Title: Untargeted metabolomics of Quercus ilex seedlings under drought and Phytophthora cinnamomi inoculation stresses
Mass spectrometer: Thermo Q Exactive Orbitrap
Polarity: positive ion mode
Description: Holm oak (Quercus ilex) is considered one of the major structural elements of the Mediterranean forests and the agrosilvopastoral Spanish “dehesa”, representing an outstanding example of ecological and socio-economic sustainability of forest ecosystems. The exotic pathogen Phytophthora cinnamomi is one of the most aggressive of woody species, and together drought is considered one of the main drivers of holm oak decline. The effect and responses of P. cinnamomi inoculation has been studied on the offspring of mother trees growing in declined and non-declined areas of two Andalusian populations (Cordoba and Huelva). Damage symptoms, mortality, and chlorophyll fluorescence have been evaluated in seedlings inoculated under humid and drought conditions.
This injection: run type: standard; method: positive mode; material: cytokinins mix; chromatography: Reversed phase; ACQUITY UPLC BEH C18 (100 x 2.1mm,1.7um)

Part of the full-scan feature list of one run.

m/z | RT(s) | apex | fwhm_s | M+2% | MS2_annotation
98.9841 | 221 | 2.4e7 | 4 | - |
134.9963 | 225 | 4.5e6 | 7 | - |
134.9964 | 229 | 4.6e6 | 3 | - |
162.9913 | 234 | 1.4e6 | 21 | - |
130.1589 | 235 | 1.7e6 | 43 | - |
134.9964 | 236 | 4.9e6 | 9 | - |
173.0287 | 238 | 6.0e6 | 242 | - |
125.0388 | 239 | 4.3e6 | 54 | - |
215.9479 | 240 | 2.3e6 | 352 | - |
163.9765 | 240 | 3.4e7 | 61 | - |
98.9841 | 240 | 2.5e7 | 25 | - |
216.0879 | 241 | 8.6e8 | 3 | - |
217.0851 | 241 | 1.5e7 | 3 | - |
148.0616 | 241 | 8.4e6 | 3 | - |
214.5930 | 241 | 2.8e6 | 4 | - |
217.5984 | 241 | 2.7e6 | 4 | - |
238.0699 | 241 | 1.8e6 | 3 | - |
116.9858 | 242 | 1.7e7 | 48 | - |
217.5943 | 242 | 3.3e6 | 2 | - |
214.5970 | 242 | 3.3e6 | 2 | - |
134.9963 | 244 | 5.0e6 | 6 | - |
98.9841 | 248 | 2.3e7 | 9 | - |
116.9858 | 250 | 1.8e7 | 9 | - |
84.9596 | 250 | 4.5e6 | 100 | - |
248.1140 | 250 | 2.2e6 | 4 | - |
352.1614 | 251 | 4.3e8 | 3 | 2 |
374.1430 | 251 | 3.1e6 | 3 | - |
220.1187 | 251 | 2.9e6 | 3 | - |
136.9895 | 252 | 3.4e6 | 261 | - |
91.0389 | 252 | 2.1e6 | 244 | - |
125.0388 | 253 | 4.1e6 | 194 | - |
162.9913 | 255 | 1.7e6 | 21 | - |
98.9841 | 257 | 2.2e7 | 19 | - |
162.9913 | 260 | 1.8e6 | 16 | - |
134.9964 | 261 | 5.5e6 | 19 | - |
116.9858 | 263 | 1.9e7 | 7 | - |
352.1614 | 263 | 2.4e6 | 4 | - |
84.9596 | 268 | 4.6e6 | 8 | - |
116.9858 | 270 | 2.0e7 | 7 | - |
134.9964 | 270 | 5.4e6 | 7 | - |
98.9842 | 272 | 2.0e7 | 5 | - |
134.9964 | 273 | 5.7e6 | 4 | - |
162.9913 | 275 | 1.8e6 | 8 | - |
388.2539 | 282 | 1.6e6 | 4 | - |
163.9765 | 288 | 2.9e7 | 56 | - |
116.9858 | 288 | 2.4e7 | 18 | - |
162.9913 | 288 | 1.9e6 | 9 | - |
98.9841 | 290 | 2.0e7 | 17 | - |
116.9858 | 292 | 2.4e7 | 7 | - |
134.9964 | 292 | 6.0e6 | 21 | - |
162.9913 | 293 | 1.8e6 | 7 | - |
432.2801 | 297 | 1.5e6 | 3 | - |
134.9964 | 299 | 5.9e6 | 4 | - |
162.9913 | 299 | 1.8e6 | 4 | - |
84.9596 | 300 | 5.6e6 | 31 | - |
210.1098 | 300 | 1.8e6 | 4 | - |
170.1174 | 300 | 1.6e6 | 4 | - | C9H16NO2+
194.1149 | 303 | 2.7e6 | 6 | - |
172.1330 | 303 | 2.2e6 | 6 | - |
134.9964 | 304 | 6.2e6 | 4 | - |
196.0029 | 310 | 1.3e7 | 294 | - |
162.9913 | 310 | 2.0e6 | 9 | - |
98.9841 | 311 | 1.9e7 | 10 | - |
134.9964 | 311 | 6.4e6 | 8 | - |
98.9841 | 315 | 1.8e7 | 19 | - |
134.9964 | 322 | 6.6e6 | 18 | - |
116.9858 | 323 | 3.0e7 | 29 | - |
162.9912 | 323 | 2.0e6 | 7 | - |
116.9858 | 331 | 3.1e7 | 7 | - |
163.0752 | 331 | 1.5e6 | 11 | - |
98.9841 | 331 | 1.7e7 | 17 | - |
84.9596 | 332 | 6.8e6 | 31 | - |
102.9701 | 332 | 1.8e6 | 25 | - |
116.9858 | 335 | 3.2e7 | 4 | - |
134.9963 | 336 | 6.3e6 | 7 | - |
162.9913 | 337 | 2.1e6 | 13 | - |
162.9913 | 341 | 2.1e6 | 8 | - |
338.1470 | 343 | 3.4e6 | 4 | - |
116.9858 | 344 | 3.3e7 | 9 | - |
84.9596 | 345 | 7.0e6 | 11 | - |
118.9789 | 346 | 1.2e7 | 374 | - |
98.9842 | 347 | 1.6e7 | 5 | - |
102.9701 | 348 | 1.6e6 | 15 | - |
116.9858 | 349 | 3.4e7 | 6 | - |
185.1147 | 352 | 1.2e7 | 4 | - |
163.1327 | 352 | 3.8e6 | 4 | - |
134.9964 | 355 | 6.7e6 | 18 | - |
162.9913 | 356 | 2.2e6 | 11 | - |
116.9858 | 357 | 3.6e7 | 7 | - |
98.9841 | 358 | 1.6e7 | 5 | - |
134.9964 | 359 | 6.7e6 | 7 | - |
149.9973 | 363 | 1.9e6 | 356 | - |
84.9596 | 369 | 7.7e6 | 22 | - |
224.1255 | 369 | 2.6e6 | 3 | - |
202.1436 | 369 | 1.8e6 | 3 | - | C10H20NO3+
163.9765 | 370 | 2.1e7 | 108 | - |
125.9861 | 370 | 3.8e6 | 66 | - |
162.9913 | 371 | 2.2e6 | 11 | - |
211.0939 | 374 | 1.7e6 | 5 | - |
116.9858 | 375 | 3.9e7 | 11 | - |
162.9913 | 380 | 2.0e6 | 3 | - |
84.9596 | 381 | 8.2e6 | 4 | - |
162.9913 | 385 | 2.1e6 | 5 | - |
84.9596 | 386 | 7.9e6 | 7 | - |
125.9862 | 386 | 4.7e6 | 15 | - |
240.1569 | 388 | 1.2e7 | 3 | - |
172.1330 | 388 | 3.8e6 | 3 | - | C9H18NO2+
263.2328 | 388 | 2.8e6 | 3 | - |
186.1487 | 388 | 2.6e6 | 3 | - | C10H20NO2+
162.9913 | 388 | 2.3e6 | 6 | - |
84.9596 | 393 | 8.9e6 | 12 | - |
134.9964 | 402 | 7.1e6 | 40 | - |
117.0909 | 402 | 1.9e6 | 33 | - |
236.1675 | 406 | 2.3e6 | 46 | - |
139.0544 | 406 | 1.6e6 | 292 | - |
84.9596 | 406 | 9.6e6 | 10 | - |
162.9913 | 407 | 2.2e6 | 46 | - |
125.9862 | 413 | 6.0e6 | 26 | - |
84.9596 | 415 | 8.8e6 | 4 | - |
84.9596 | 429 | 1.0e7 | 14 | - |
182.0234 | 432 | 2.4e6 | 309 | - |
125.9862 | 437 | 7.6e6 | 24 | - |
241.1408 | 437 | 1.6e6 | 5 | - |
127.9792 | 440 | 2.2e6 | 413 | - |
84.9596 | 441 | 1.0e7 | 12 | - |
125.9862 | 443 | 7.3e6 | 6 | - |
213.1459 | 445 | 3.2e6 | 4 | - |
125.9862 | 447 | 7.9e6 | 7 | - |
84.9596 | 450 | 1.1e7 | 10 | - |
245.0783 | 453 | 3.1e6 | 4 | - |
84.9596 | 454 | 1.0e7 | 10 | - |
158.1539 | 462 | 1.5e7 | 3 | - |
180.1357 | 462 | 5.8e6 | 3 | - |
268.1881 | 470 | 1.4e6 | 3 | - |
84.9596 | 474 | 1.2e7 | 3 | - |
184.9854 | 475 | 3.1e6 | 227 | - |
282.2039 | 477 | 7.5e6 | 5 | - |
250.1776 | 477 | 4.2e6 | 4 | - |
228.1957 | 477 | 3.8e6 | 4 | - | C13H26NO2+
239.1252 | 484 | 2.9e6 | 3 | - |
84.9596 | 489 | 1.2e7 | 3 | - |
125.9862 | 489 | 9.7e6 | 54 | - |
259.0939 | 497 | 2.8e6 | 4 | - |
255.1564 | 502 | 2.0e6 | 4 | - |
173.9847 | 502 | 1.9e6 | 28 | - |
249.1458 | 506 | 1.5e6 | 4 | - |
249.1095 | 507 | 2.2e6 | 4 | - |
173.9846 | 509 | 2.4e6 | 7 | - |
195.1016 | 510 | 2.5e6 | 3 | - |
84.9596 | 511 | 1.4e7 | 24 | - |
130.9875 | 511 | 3.4e6 | 282 | - |
245.1147 | 512 | 1.3e7 | 4 | - |
105.0334 | 512 | 2.9e6 | 4 | - |
167.0701 | 512 | 1.6e6 | 4 | - |
253.1407 | 517 | 3.3e6 | 4 | 8 |
239.1615 | 519 | 1.6e7 | 5 | - |
125.9861 | 519 | 9.6e6 | 48 | - |
214.2526 | 520 | 2.9e6 | 4 | - |
200.2371 | 524 | 6.7e6 | 3 | - |
230.2476 | 528 | 5.2e6 | 3 | - |
296.2194 | 532 | 2.1e6 | 3 | - |
359.2400 | 539 | 6.1e6 | 3 | - |
354.2846 | 539 | 4.1e6 | 3 | - | C17H40NO6+
173.9847 | 539 | 2.5e6 | 82 | - |
140.0681 | 539 | 2.3e6 | 207 | - |
304.2996 | 541 | 4.9e6 | 3 | - | C21H38N [M]+
84.9595 | 541 | 1.6e7 | 30 | - |
249.1822 | 541 | 1.4e6 | 3 | - |
133.0345 | 549 | 2.3e7 | 137 | - |
235.1691 | 549 | 3.0e6 | 3 | - |
338.2662 | 549 | 2.9e6 | 2 | - |
84.9595 | 553 | 1.7e7 | 8 | - |
365.2771 | 554 | 2.2e6 | 3 | - | C19H38N2O3 [M+Na]+
343.2952 | 554 | 1.7e6 | 4 | - |
267.1564 | 557 | 2.6e6 | 3 | - |
219.1741 | 557 | 1.5e6 | 3 | - |
221.1508 | 558 | 1.4e6 | 3 | - |
338.2661 | 560 | 2.4e6 | 3 | - |
289.1771 | 562 | 1.8e6 | 4 | - |
249.1846 | 562 | 1.6e6 | 4 | - |
228.2684 | 564 | 3.0e6 | 4 | - |
289.1537 | 564 | 2.7e6 | 3 | - |
125.9861 | 566 | 8.9e6 | 17 | - |
258.2790 | 566 | 3.0e6 | 4 | - |
335.1252 | 568 | 9.0e7 | 4 | 2 |
351.0990 | 568 | 1.1e7 | 4 | 8 |
90.9765 | 568 | 4.5e6 | 66 | - |
91.0541 | 568 | 2.6e6 | 3 | - |
372.2166 | 568 | 1.5e6 | 4 | - |
313.1432 | 569 | 2.5e7 | 4 | - |
281.1722 | 570 | 4.2e6 | 4 | - |
613.2766 | 570 | 3.5e6 | 4 | - |
301.1408 | 571 | 5.3e8 | 4 | 2 |
279.1590 | 571 | 1.7e8 | 3 | 2 |
149.0231 | 571 | 8.6e7 | 4 | 1 |
579.2924 | 571 | 4.4e7 | 3 | 8 | C32H44NaO8+
205.0858 | 571 | 3.2e7 | 4 | - | C12H14O4 [M+H-H2O]+
163.0388 | 571 | 2.5e7 | 4 | - |
181.0493 | 571 | 2.1e7 | 4 | - |
317.1147 | 571 | 1.3e7 | 5 | 6 |
